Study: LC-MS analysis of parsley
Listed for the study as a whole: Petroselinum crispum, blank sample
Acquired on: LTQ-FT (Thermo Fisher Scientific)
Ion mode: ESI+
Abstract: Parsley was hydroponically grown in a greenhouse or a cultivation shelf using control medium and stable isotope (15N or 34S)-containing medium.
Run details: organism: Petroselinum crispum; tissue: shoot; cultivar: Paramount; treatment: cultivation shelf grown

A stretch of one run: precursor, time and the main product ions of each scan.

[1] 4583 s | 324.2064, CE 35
# m/z  intensité
212.1615  38
268.1875  999
306.2166  18

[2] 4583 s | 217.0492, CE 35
# m/z  intensité
115.0108  16
116.9348  11
145.0631  14
160.9527  34
170.9855  12
173.0033  142
175.1095  12
185.0324  23
189.0419  125
199.1091  24
202.0107  999
203.1374  12

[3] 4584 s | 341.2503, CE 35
# m/z  intensité
108.9935  27
121.1240  23
135.0110  40
146.9543  21
149.1463  22
160.9788  25
175.1084  17
217.1591  22
231.0771  21
245.2264  18
247.2994  49
299.2581  20
305.3630  39
323.2397  999

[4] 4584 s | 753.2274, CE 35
# m/z  intensité
509.4621  377
536.6600  237
558.3368  290
600.5374  252
601.3862  263
626.8162  397
660.0248  411
707.6906  279
708.4915  235
710.7816  410
717.5231  338
733.2773  501
734.7128  999
735.4142  759

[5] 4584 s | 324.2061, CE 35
# m/z  intensité
212.1022  32
268.1645  999
306.1057  16

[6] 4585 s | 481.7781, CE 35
# m/z  intensité
277.2970  131
315.2868  94
333.2821  151
389.4282  185
421.3270  111
422.2826  91
423.3016  151
429.4310  104
435.8502  88
445.4192  100
463.3843  999
464.4312  382
467.7650  105
472.5418  96

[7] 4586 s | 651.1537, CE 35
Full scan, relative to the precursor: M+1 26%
# m/z  intensité
271.1362  999
313.2077  16
350.1764  12
355.2190  10
403.2364  21
433.1116  59
475.1855  29
501.1507  16
519.1296  620
553.4391  10
565.1580  64
607.3670  10
632.5793  22
633.4972  36

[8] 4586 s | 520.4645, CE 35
# m/z  intensité
183.9171  215
271.2380  261
272.1220  192
372.2063  151
401.1417  176
421.3677  148
423.3411  175
458.8405  211
473.9979  208
476.2076  248
492.1135  215
502.3989  999
503.4250  341
511.2530  179

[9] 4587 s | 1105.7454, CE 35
# m/z  intensité
599.0203  187
695.9451  474
730.0948  477
791.7215  999
855.8585  459
865.3060  414
942.5729  218
943.5576  931
951.7076  413
1003.0847  839
1061.4044  821
1068.9062  575
1105.7611  429

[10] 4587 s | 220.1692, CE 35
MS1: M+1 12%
# m/z  intensité
104.9760  244
106.0076  94
121.9989  999
123.0045  390

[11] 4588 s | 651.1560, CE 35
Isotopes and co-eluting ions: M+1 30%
# m/z  intensité
271.0407  999
403.0767  23
433.1882  63
475.2852  27
491.4121  27
501.1614  16
519.1018  614
565.1758  43
604.4391  10
632.5099  53
633.4409  40

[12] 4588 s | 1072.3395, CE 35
# m/z  intensité
508.5623  192
743.8188  122
747.6318  422
758.6405  163
780.3971  337
843.1350  252
879.6174  197
891.5583  120
899.8700  271
908.6263  999
909.5748  270
910.5917  229
978.7877  282
1054.6184  271

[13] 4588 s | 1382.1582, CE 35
# m/z  intensité
638.9896  146
1088.4598  999
1128.8477  124
1327.5681  193
1338.7593  38
1354.3191  40

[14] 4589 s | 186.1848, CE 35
# m/z  intensité
71.0161  53
73.9764  24
88.0943  93
99.0340  19
116.0254  999
144.1342  47
186.1865  32

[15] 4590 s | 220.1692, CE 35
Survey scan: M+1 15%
# m/z  intensité
104.9702  264
106.0749  192
122.0052  999
123.0664  804
203.1665  16

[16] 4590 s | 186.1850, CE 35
# m/z  intensité
70.9542  45
73.9808  23
88.0305  105
98.9912  15
115.9870  999
144.0770  47

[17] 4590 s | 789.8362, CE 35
# m/z  intensité
270.9651  134
327.2632  157
349.2963  161
454.4368  170
507.3366  130
547.2977  314
572.3738  152
648.3056  190
673.5568  152
675.3114  126
745.5936  157
746.8953  126
764.7461  235
771.5798  999

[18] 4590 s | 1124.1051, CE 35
# m/z  intensité
559.0427  84
601.3323  85
691.3334  66
792.6196  214
821.2988  108
961.3477  55
982.8153  138
1003.6803  134
1049.1365  228
1061.3528  41
1078.3201  181
1079.9283  701
1087.3799  117
1105.6370  999

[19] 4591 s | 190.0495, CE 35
# m/z  intensité
119.1188  170
129.0738  271
130.0411  824
143.9950  175
144.9105  115
147.0428  421
147.9821  804
149.0399  699
162.1339  319
169.0617  217
171.1970  209
172.0782  999
172.9769  99
175.1297  223

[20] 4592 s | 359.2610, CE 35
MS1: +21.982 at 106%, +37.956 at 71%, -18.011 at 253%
# m/z  intensité
168.9879  28
193.0575  25
212.9693  23
243.2758  23
247.2104  40
251.2304  124
262.9434  24
265.2545  55
283.2957  26
315.2812  78
317.8976  80
323.0860  115
338.2089  22
341.3115  999

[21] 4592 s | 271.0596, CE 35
# m/z  intensité
143.9481  783
152.9384  403
171.0986  100
203.0842  102
211.1621  94
225.2649  261
226.1360  702
228.2319  309
229.1027  199
243.1443  991
252.2785  220
253.1659  999
254.1560  916
256.1689  892

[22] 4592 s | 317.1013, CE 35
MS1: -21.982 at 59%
# m/z  intensité
175.0596  10
217.1620  10
230.9931  155
232.1783  129
233.0581  999
249.0540  11
263.1640  13
299.2747  31

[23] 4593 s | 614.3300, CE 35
# m/z  intensité
230.9716  189
287.1414  121
367.2343  166
516.7612  133
518.3638  146
538.4514  117
553.5905  111
577.9738  274
579.3710  134
581.3726  182
595.4763  999
596.3094  759
597.4405  193
604.7518  136

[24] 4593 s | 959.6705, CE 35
# m/z  intensité
639.2867  242
656.4205  192
713.9056  225
742.6827  272
779.3831  281
797.6412  210
818.7719  179
825.7032  277
828.8196  276
856.8529  278
870.5912  169
887.8024  552
897.2962  196
941.5843  999

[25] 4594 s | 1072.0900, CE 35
# m/z  intensité
409.3551  128
521.4041  137
609.4225  123
741.6417  142
747.6939  113
760.1942  235
842.9113  230
847.3085  140
908.5355  999
909.6364  209
980.2449  191
980.9124  185
994.0127  138
1053.7375  343

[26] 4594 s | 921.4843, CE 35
# m/z  intensité
458.4767  113
593.4804  170
611.2841  160
665.4157  122
790.1885  284
796.4216  192
800.5274  185
867.6050  122
877.4267  194
891.1172  120
900.3811  119
902.9827  999
903.6490  529
904.6747  183

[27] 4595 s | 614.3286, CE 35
# m/z  intensité
369.0162  181
392.4203  198
395.3389  340
485.2244  215
502.7170  181
567.4837  234
573.2159  187
578.8284  352
581.2908  252
591.0031  194
592.4020  177
595.3715  390
596.3828  999
605.6396  221

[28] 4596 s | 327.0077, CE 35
# m/z  intensité
98.9787  47
129.0446  50
142.9940  28
155.1085  36
174.9731  221
227.0919  59
249.2292  66
250.9488  999
269.1923  41
270.3104  64
281.3027  44
291.2712  43
298.3672  30
309.1814  959

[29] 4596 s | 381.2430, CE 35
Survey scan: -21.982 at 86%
# m/z  intensité
153.9056  15
209.1823  28
223.2385  14
225.2222  25
236.9391  35
321.1976  25
323.2000  36
335.1883  36
339.1084  14
349.2599  36
352.8423  36
362.4422  53
363.3034  999
371.9088  24

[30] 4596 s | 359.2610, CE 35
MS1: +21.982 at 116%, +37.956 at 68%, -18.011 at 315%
# m/z  intensité
187.0963  30
202.2585  39
232.2178  32
265.1347  52
278.2824  32
283.3369  78
297.7224  30
313.0988  85
313.7776  35
315.2898  32
318.0820  30
323.1549  98
341.2762  999
342.3394  30

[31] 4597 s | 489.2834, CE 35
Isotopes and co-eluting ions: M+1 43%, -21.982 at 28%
# m/z  intensité
146.9475  254
215.1214  159
221.1299  198
233.2376  156
235.2475  38
251.1960  173
269.1056  50
271.2205  56
289.3286  164
307.3716  88
325.2832  999
443.3315  64
453.2892  75
471.3180  846

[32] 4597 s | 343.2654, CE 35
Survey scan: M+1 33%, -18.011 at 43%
# m/z  intensité
122.9398  10
247.2947  17
269.2865  11
307.2901  37
325.3080  999

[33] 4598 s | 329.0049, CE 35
# m/z  intensité
98.8841  62
174.9054  205
177.0583  105
215.0775  16
228.1009  21
249.2087  16
251.0113  488
253.0046  999
269.0847  94
282.2878  27
287.8136  30
292.2820  23
310.2960  379
311.2466  115

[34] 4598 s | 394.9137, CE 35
# m/z  intensité
147.0238  179
154.9314  74
180.9971  48
187.0782  188
191.0654  268
291.1408  53
293.1132  41
319.0408  76
335.2330  76
349.3215  87
366.3900  56
376.2444  163
377.3017  999
386.1480  40

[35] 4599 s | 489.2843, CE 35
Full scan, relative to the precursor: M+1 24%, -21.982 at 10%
# m/z  intensité
147.0652  201
215.0938  242
221.1161  205
235.1282  28
251.1851  247
269.0459  34
289.2378  203
325.2567  999
429.3421  21
453.4702  54
461.3210  26
470.7144  90
471.4147  849
472.4500  30

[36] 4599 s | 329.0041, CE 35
# m/z  intensité
98.9750  43
174.9586  212
176.9480  91
251.0730  368
252.9370  999
269.0648  80
270.2217  24
282.1550  17
286.3223  16
293.2008  18
297.2903  15
300.2108  20
310.2667  290
311.2495  107

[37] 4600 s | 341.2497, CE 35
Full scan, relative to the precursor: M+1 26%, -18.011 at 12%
# m/z  intensité
247.3029  16
307.2828  44
315.3727  11
325.2994  999

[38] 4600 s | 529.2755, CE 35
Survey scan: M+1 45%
# m/z  intensité
365.2692  999
366.3705  25
455.2215  19
511.3796  17

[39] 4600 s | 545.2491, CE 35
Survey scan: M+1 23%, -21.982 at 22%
# m/z  intensité
333.1668  77
357.3756  169
373.2683  75
393.3845  73
398.0283  138
471.3494  200
483.0748  108
484.8724  134
499.3030  175
501.7303  92
513.1001  180
517.1517  108
526.5345  462
527.4215  999

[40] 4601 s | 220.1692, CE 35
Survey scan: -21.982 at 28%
# m/z  intensité
104.9758  247
122.0001  999

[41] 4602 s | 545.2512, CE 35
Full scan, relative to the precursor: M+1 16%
# m/z  intensité
310.0836  110
317.2642  126
329.2748  92
381.1624  139
407.2784  96
461.4481  153
471.3937  290
480.3846  161
501.8257  103
509.4891  182
515.2513  111
526.6054  533
527.4360  999
535.5311  202

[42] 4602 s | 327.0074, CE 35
# m/z  intensité
98.9205  43
128.8980  24
143.0820  21
174.9012  200
213.2025  23
227.1679  32
233.0961  19
249.0279  61
250.9195  999
270.2993  32
281.2849  22
298.3060  28
308.3378  37
309.3268  500

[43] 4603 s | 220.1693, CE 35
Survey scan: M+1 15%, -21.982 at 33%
# m/z  intensité
104.9704  253
121.9590  999

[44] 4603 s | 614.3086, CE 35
# m/z  intensité
395.3489  298
396.3305  192
402.8995  148
475.4410  149
491.3342  256
543.2148  155
553.4243  277
567.7686  536
577.3845  148
578.7688  166
595.4074  765
596.3326  999
597.2953  318
599.3266  251

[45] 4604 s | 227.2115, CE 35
# m/z  intensité
143.0566  115
144.9429  136
153.1214  172
154.9467  107
156.9610  115
169.0628  256
171.1399  425
181.1890  221
182.9703  346
185.1556  224
185.9811  120
190.9946  250
199.1456  438
209.0333  999

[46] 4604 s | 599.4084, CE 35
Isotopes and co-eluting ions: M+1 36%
# m/z  intensité
221.0923  116
237.2123  57
281.1685  94
377.1722  91
441.3584  73
493.4856  97
507.4590  999
525.2589  68
539.5135  59
561.2198  64
562.8652  61
563.5286  126
580.6362  127
581.4798  420

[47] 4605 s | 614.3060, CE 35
# m/z  intensité
309.1460  157
335.7220  218
409.3922  134
439.2533  121
449.2618  211
508.9493  307
536.5841  163
554.8581  358
558.4310  178
567.7063  117
585.8199  124
595.6100  999
596.6180  525
597.3788  121

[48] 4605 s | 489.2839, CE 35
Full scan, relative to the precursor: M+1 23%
# m/z  intensité
146.9382  382
215.1639  243
216.1301  137
221.0793  276
222.1590  122
233.1687  242
234.2222  125
251.2119  194
289.2805  142
290.3538  127
325.2358  880
326.3565  716
471.3546  639
472.2873  999

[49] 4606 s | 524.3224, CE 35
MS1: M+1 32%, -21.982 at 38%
# m/z  intensité
259.0436  125
420.2870  104
426.5242  86
450.8506  92
453.1294  96
466.3101  141
477.9500  102
481.2492  86
488.1555  194
489.2767  372
494.2346  108
505.3627  286
506.3511  999
515.5012  97

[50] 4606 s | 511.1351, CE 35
# m/z  intensité
204.9921  233
272.8534  183
321.3160  177
366.3977  185
367.6652  207
401.4619  186
411.1406  762
437.3790  264
450.3969  306
451.4108  314
453.5090  208
465.2072  403
492.3071  836
493.3266  999

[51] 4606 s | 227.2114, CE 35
# m/z  intensité
76.8738  94
148.9954  138
169.0230  243
170.9882  349
179.0954  80
181.0221  142
182.8667  181
184.9767  488
185.8417  201
191.1294  200
199.0996  276
208.9281  999
209.9246  98
210.9818  126

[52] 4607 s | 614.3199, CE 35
# m/z  intensité
335.2759  281
354.3327  221
363.1287  195
395.4655  370
423.9324  211
455.3204  208
462.7540  230
510.3348  194
525.5690  200
572.7824  301
577.6984  238
582.3722  205
595.6146  999
596.5080  902

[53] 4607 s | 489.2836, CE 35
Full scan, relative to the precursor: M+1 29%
# m/z  intensité
146.8925  330
215.1765  276
216.0700  161
221.0186  233
233.1672  199
251.1601  230
252.2519  145
289.2124  196
290.3622  130
307.1873  136
325.2339  999
326.3416  728
471.3764  839
472.3340  974

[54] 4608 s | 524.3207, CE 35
# m/z  intensité
325.0957  134
347.3244  188
385.1550  182
390.1932  107
396.2676  136
412.1855  127
449.2282  199
464.5556  146
465.4708  131
483.0565  131
489.2155  999
505.8229  868
506.8157  358
507.7335  115

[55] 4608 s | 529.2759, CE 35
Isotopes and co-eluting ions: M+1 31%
# m/z  intensité
365.2757  999
366.3157  292
455.4260  25

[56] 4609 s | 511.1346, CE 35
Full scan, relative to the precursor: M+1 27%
# m/z  intensité
308.9424  88
363.8704  110
395.1564  86
401.3792  97
411.1404  999
437.1777  120
448.2505  88
452.3462  112
453.4462  107
465.3123  239
475.1772  195
483.0391  166
492.4767  334
493.3280  704

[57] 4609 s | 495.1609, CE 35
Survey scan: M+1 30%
# m/z  intensité
159.1848  14
161.0533  46
165.0434  52
183.0164  29
185.0983  109
187.0961  112
205.0075  127
327.0536  11
373.2009  35
395.1931  999
451.3148  91
463.4544  10
476.2620  13
477.2831  41

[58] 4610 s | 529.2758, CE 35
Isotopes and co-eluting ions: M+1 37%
# m/z  intensité
365.3113  999
366.2863  407
455.1981  16
511.4536  12
512.4285  13

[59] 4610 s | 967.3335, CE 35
# m/z  intensité
775.5240  394
786.4239  587
859.5413  383
873.1135  569
888.7661  604
903.0612  384
907.8162  404
920.5353  496
930.9415  599
934.7797  725
938.8164  577
948.3333  999
949.1578  513
959.2191  451

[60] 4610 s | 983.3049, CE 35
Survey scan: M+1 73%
# m/z  intensité
648.0898  360
654.7127  378
655.3229  337
688.7351  338
796.6984  234
802.4971  302
876.8024  244
883.5006  257
920.5413  355
922.2546  234
936.2600  399
937.6128  347
964.4626  999
965.4214  785
